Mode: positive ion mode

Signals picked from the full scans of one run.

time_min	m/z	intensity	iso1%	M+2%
16.54	655.575	2.6e1	-	-
16.54	542.561	1.8e1	-	-
16.54	577.378	1.7e1	-	-
16.54	512.418	1.5e1	-	-
16.55	550.524	5.4e1	-	-
16.55	616.569	5.0e1	-	-
16.55	548.510	4.3e1	-	-
16.55	927.245	2.2e1	-	-
16.55	335.282	1.2e1	-	-
16.56	660.633	5.0e1	-	-
16.56	429.310	3.3e1	-	-
16.56	684.625	2.4e1	-	-
16.56	139.991	1.8e1	-	-
16.56	105.954	1.8e1	-	-
16.56	517.445	1.5e1	-	-
16.57	650.648	5.3e1	-	-
16.57	638.645	4.2e1	-	-
16.57	658.619	4.2e1	-	-
16.57	657.570	3.5e1	-	-
16.57	672.628	3.3e1	-	-
16.57	693.463	3.2e1	-	-
16.57	551.510	3.1e1	-	-
16.57	662.637	5.4e1	-	-
16.57	560.496	3.5e1	-	-
16.57	629.564	3.4e1	-	-
16.57	690.680	3.1e1	-	-
16.57	496.473	2.8e1	-	-
16.57	273.164	2.1e1	-	-
16.57	399.305	2.0e1	-	-
16.57	184.984	1.8e1	-	-
16.57	436.368	1.2e1	-	-
16.58	660.619	5.8e1	-	-
16.58	524.505	4.7e1	-	-
16.58	630.574	4.1e1	-	-
16.58	313.231	3.2e1	-	-
16.58	143.962	1.8e1	-	-
16.58	583.606	1.7e1	-	-
16.58	489.313	1.3e1	-	-
16.58	928.232	1.2e1	-	-
16.59	494.458	1.8e1	-	-
16.59	493.453	1.5e1	-	-
16.60	588.540	4.6e1	-	-
16.60	663.650	4.5e1	-	-
16.60	631.574	3.9e1	-	-
16.60	693.671	1.8e1	-	-
16.60	408.354	1.6e1	-	-
16.60	511.485	1.5e1	-	-
16.60	541.424	1.4e1	-	-
16.60	475.395	1.1e1	-	-
16.61	646.604	5.6e1	-	-
16.61	554.548	4.9e1	-	-
16.61	562.523	4.7e1	-	-
16.61	565.538	3.7e1	-	-
16.61	615.541	3.0e1	-	-
16.61	641.573	2.8e1	-	-
16.61	656.513	2.1e1	-	-
16.61	764.523	1.9e1	-	-
16.61	141.000	1.4e1	-	-
16.61	577.367	1.4e1	-	-
16.61	136.022	1.3e1	-	-
16.62	522.486	3.3e1	-	-
16.62	429.314	3.0e1	-	-
16.62	385.292	2.9e1	-	-
16.63	624.616	5.6e1	-	-
16.63	401.289	4.5e1	-	-
16.63	565.528	3.9e1	-	-
16.63	561.497	3.3e1	-	-
16.63	699.620	3.1e1	-	-
16.63	557.454	2.1e1	-	-
16.63	501.372	1.6e1	-	-
16.63	607.585	5.5e1	-	-
16.63	581.570	4.4e1	-	-
16.63	551.523	3.2e1	-	-
16.63	102.129	3.0e1	-	-
16.64	605.558	5.2e1	-	-
16.64	674.627	4.2e1	-	-
16.64	587.523	3.9e1	-	-
16.64	698.638	3.5e1	-	-
16.65	638.639	5.6e1	-	-
16.65	338.342	5.3e1	-	-
16.65	647.600	4.2e1	-	-
16.66	610.605	5.1e1	-	-
16.66	688.659	3.9e1	-	-
16.66	690.664	3.4e1	-	-
16.66	443.330	2.6e1	-	-
16.66	559.475	2.4e1	-	-
16.66	569.577	2.4e1	-	-
16.66	523.495	2.2e1	-	-
16.66	353.307	1.1e1	-	-
16.67	582.585	5.5e1	-	-
16.67	182.190	5.0e1	-	-
16.67	401.282	4.2e1	-	-
16.67	593.561	4.0e1	-	-
16.67	680.670	2.6e1	-	-
16.67	521.471	2.3e1	-	-
16.67	709.605	1.7e1	-	-
16.67	407.341	1.5e1	-	-
16.68	643.569	3.5e1	-	-
16.68	313.235	3.2e1	-	-
16.68	112.016	1.7e1	-	-
